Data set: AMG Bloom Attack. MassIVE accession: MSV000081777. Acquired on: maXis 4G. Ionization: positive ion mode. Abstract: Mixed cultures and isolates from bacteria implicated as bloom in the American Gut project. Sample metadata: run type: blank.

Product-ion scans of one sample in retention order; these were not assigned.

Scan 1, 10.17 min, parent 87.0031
87.0028 100
85.0052 32

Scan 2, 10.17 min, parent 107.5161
95.0101 100
86.0045 77
76.9993 36
87.0023 29
104.0158 8
97.0084 7
84.0127 7
97.0280 6
93.0209 6
90.9004 5
88.9313 5
86.0772 4

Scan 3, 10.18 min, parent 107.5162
95.0102 100
86.0051 81
93.0194 38
88.9290 21
87.0019 19
97.9549 18
97.0104 13
104.0193 11
81.9970 8
88.9493 8
96.0081 8
99.9350 7
90.9010 6
100.9319 5

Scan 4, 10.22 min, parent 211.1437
211.1441 100
86.0952 14
183.1521 6
138.1278 5
154.0725 3
184.1518 2
98.0518 2
168.0467 1
189.0738 1
87.0990 1
84.9575 1
118.9448 1
127.0829 1
105.0340 1

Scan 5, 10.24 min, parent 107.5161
95.0095 100
86.0052 83
87.0036 37
86.0751 28
104.0165 24
94.0106 23
96.0070 16
93.0189 14

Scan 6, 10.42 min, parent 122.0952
105.0699 100
122.0969 41
99.9463 14
119.0193 13
113.9643 12
97.0452 10
108.0661 10
82.0511 9
90.9490 9
105.0334 8
100.9408 7

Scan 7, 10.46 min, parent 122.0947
105.0695 100
122.0937 27
116.9676 9
117.9589 8
104.0034 8
99.9473 6
90.9408 6
113.9594 6
106.0715 5

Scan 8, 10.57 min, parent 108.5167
87.0031 100
96.0085 78
86.0038 18
77.9991 15
85.9200 7
105.0109 6
87.0294 6
93.9530 5
98.0042 5
97.0259 4
95.0039 4
87.1204 4

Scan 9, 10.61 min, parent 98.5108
96.0092 100
87.0024 61
77.9978 19
90.9471 5

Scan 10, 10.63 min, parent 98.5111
87.0030 100
96.0078 75
77.9995 29
90.9471 8

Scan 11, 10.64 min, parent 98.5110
96.0086 100
87.0034 76
88.0069 19
77.9972 13
97.0101 9
88.0217 9
87.0792 8
86.0039 6

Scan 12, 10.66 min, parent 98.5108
87.0038 100
96.0086 46
77.9974 29
95.0136 11
87.0823 10
88.0242 8
82.9910 8
87.1113 4

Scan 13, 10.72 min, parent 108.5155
87.0023 100
96.0089 85
77.9977 25
95.9583 10
95.0289 10
86.0056 10
83.9984 7
97.8926 6
99.9473 5

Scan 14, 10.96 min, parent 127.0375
127.0369 100
84.9582 43
109.0267 22
100.0058 11
99.0431 7

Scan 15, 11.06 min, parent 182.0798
159.9682 100
182.0819 61
141.9578 43
155.1188 32
177.9782 30
113.9641 28
163.0844 26
100.9399 24
153.1386 19
123.0884 16
130.9646 15
122.0836 14
131.9740 14
152.0960 14

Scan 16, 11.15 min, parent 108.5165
87.0029 100
96.0084 85
86.0047 15
77.9997 14
76.9980 12
81.9975 9
96.0890 7
97.9889 7
95.0144 6
90.9470 5

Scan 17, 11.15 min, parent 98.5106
96.0087 100
87.0031 41
95.0124 20
88.0234 10
96.9962 10
77.9988 9
90.9448 7
91.9449 7
89.9419 7

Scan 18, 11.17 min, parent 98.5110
96.0071 100
87.0034 77
95.0089 13

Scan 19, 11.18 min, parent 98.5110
87.0014 100
96.0073 44
88.0218 20
80.0333 12

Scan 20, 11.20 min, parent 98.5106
96.0083 100
87.0017 76
77.9970 18
86.0073 16
97.0068 12

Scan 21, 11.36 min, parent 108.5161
96.0091 100
87.0035 67
92.1145 15
77.9949 13
105.0154 10

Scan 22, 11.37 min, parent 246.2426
246.2433 100
120.0794 12
234.1402 3
120.0987 2
178.9784 2
237.0806 2
189.0782 2
99.0633 2
106.0840 2
222.0708 2
200.1936 2
185.0885 2
227.1295 2
215.0193 2

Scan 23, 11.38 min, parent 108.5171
87.0037 100
96.0086 76
86.0064 20
98.0103 12
96.9983 11
77.9978 8
99.0081 6
103.1380 4

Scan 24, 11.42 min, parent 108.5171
87.0033 100
96.0074 54
77.9956 28
105.0141 23
99.0145 18
104.9242 11
80.0502 10
81.0319 7
105.1295 7
95.0110 6
98.9362 5

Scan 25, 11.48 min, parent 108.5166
96.0082 100
87.0038 81
98.5100 77
97.5102 24
90.5083 12
85.0046 9
96.3572 6
96.5415 4

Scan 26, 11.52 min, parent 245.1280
245.1288 100
226.1440 17
154.0741 16
98.0573 16
215.0711 16
120.0913 10
169.0881 10
181.1027 10
237.0155 9
219.1390 9
120.0763 8
206.1333 7
229.0935 7
172.0877 7

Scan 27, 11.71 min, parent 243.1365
243.1341 100
181.0997 13
85.0396 8
225.1592 7
228.2335 7
120.0810 7
141.9853 7
112.0726 6
113.1040 6
202.9800 6
154.0657 6
207.1566 6
226.1306 6
202.1268 5

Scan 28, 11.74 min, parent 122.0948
105.0680 100
122.0938 12
79.0501 10
106.0753 7

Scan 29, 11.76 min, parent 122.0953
105.0692 100
122.0978 17

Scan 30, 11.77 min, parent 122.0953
105.0700 100
122.0941 21
103.0535 15
106.0720 14
120.0629 8
105.0336 6
101.0104 4

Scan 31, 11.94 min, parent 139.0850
139.0865 100
121.0757 30
109.0720 13
110.0740 11
94.0404 9
96.9411 8

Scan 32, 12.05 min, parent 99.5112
97.0091 100
88.0034 62
98.0077 22

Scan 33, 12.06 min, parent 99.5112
97.0087 100
88.0026 50
98.0050 15
97.1323 4

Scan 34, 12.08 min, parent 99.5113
97.0078 100
88.0033 51
89.0010 14
96.9482 9
98.0067 8
91.9885 8
88.0968 7
79.0018 6

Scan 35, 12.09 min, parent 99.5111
97.0086 100
88.0019 30
98.0092 13
78.9968 8
88.0247 8
89.0003 6
92.9436 5
79.0208 4
94.9564 4

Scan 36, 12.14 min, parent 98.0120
88.0045 100
78.9963 32
96.0092 30
93.0062 24
74.9351 18

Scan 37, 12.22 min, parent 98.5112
96.0076 100
87.0038 75
97.0085 54
95.0110 26
89.0276 13
79.0160 9
88.0199 9
83.9952 8
86.0053 7
90.9439 7

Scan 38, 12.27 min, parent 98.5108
87.0030 100
96.0080 63
78.9968 9
77.9978 8
97.0080 7
86.0035 5
87.0981 4

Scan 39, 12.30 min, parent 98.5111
87.0034 100
96.0089 85
88.0211 29
77.9980 18
97.0092 17
86.0063 16
77.0035 13
95.0091 9
79.0174 8

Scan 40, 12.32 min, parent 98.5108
96.0092 100
87.0030 98
95.0109 30
88.0208 29
77.9983 16
79.0211 11
97.0104 10

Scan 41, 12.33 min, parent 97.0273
87.0027 100
86.0057 23
77.9986 15
93.0237 10

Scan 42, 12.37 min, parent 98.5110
87.0035 100
96.0094 57
88.0210 7
74.9737 6
77.9973 6
88.0045 6
86.0030 5
79.0176 4

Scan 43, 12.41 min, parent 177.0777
149.0121 100
167.0238 84
130.9998 72
98.9810 21
146.9615 18
160.0773 15
135.9273 15
159.9681 15
164.9984 14
128.9510 11
154.0639 10
124.0275 10
150.9514 10
153.9363 9

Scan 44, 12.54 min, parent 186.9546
173.0782 100
181.9489 27
84.9581 26
146.9622 26
152.0619 26
163.9394 26
115.0307 25
86.0917 21
118.9436 20
130.0690 20
168.0735 19
184.0862 18
182.9543 17
122.0355 16

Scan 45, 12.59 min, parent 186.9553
163.9413 100
146.9567 87
181.9486 79
173.0778 75
128.9423 57
145.9312 49
154.0618 40
146.9311 39
117.9578 36
165.1409 36
143.0591 35
175.0804 35
170.0430 33
147.0314 32

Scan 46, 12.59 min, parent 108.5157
87.0022 100
96.0077 55
95.0094 15
105.0170 13

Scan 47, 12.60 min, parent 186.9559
181.9491 100
145.9276 49
163.9368 45
118.9399 27
146.9604 22
135.9435 20
123.9415 19
164.0707 18
173.0787 17
154.0512 16
165.0357 16
159.9699 15
184.0853 15
184.1076 14

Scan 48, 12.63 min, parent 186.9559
163.9396 100
181.9483 94
146.9570 32
153.9544 27
128.9505 26
118.9435 24
173.0789 24
168.1036 22
123.9408 19
145.9514 18
112.0263 18
184.0935 17
163.9616 17
117.9766 15

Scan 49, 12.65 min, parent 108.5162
87.0022 100
96.0069 99
77.9973 23
105.0149 23
95.0088 13
102.0365 12
88.9504 10
90.9050 8
86.0023 6
96.0548 5

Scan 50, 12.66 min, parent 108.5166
87.0036 100
96.0085 42
86.0046 11
98.9366 6
98.0032 6
105.0144 6
82.9946 5
90.9099 4
95.9490 4
93.0177 3

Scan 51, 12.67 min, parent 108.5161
87.0024 100
96.0079 83
82.9998 15
105.0131 14
81.9978 9
86.0072 7
77.9954 7
88.9518 5
90.9030 4

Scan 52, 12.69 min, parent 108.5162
87.0019 100
96.0097 96
94.0159 16

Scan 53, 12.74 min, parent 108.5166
87.0027 100
96.0077 34
95.0099 24
77.9991 15
86.0043 8

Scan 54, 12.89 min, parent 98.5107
96.0091 100
87.0031 65
95.0112 17
77.9957 15
90.0891 13
97.0057 12
82.9980 11
90.9474 5

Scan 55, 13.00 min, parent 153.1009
153.1017 100
135.0918 48
123.0894 21
97.0309 6
110.0529 6
122.0866 6
139.0399 6
97.0447 6
136.0537 6
136.0759 6
136.0960 5
133.0301 4
125.1017 4
141.0253 4

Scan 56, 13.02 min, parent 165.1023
165.1035 100
137.1058 17
123.0921 16
149.1010 10
84.9616 10
101.9638 10
125.9860 9
143.9999 7
147.0887 7
135.0885 6
148.0949 5
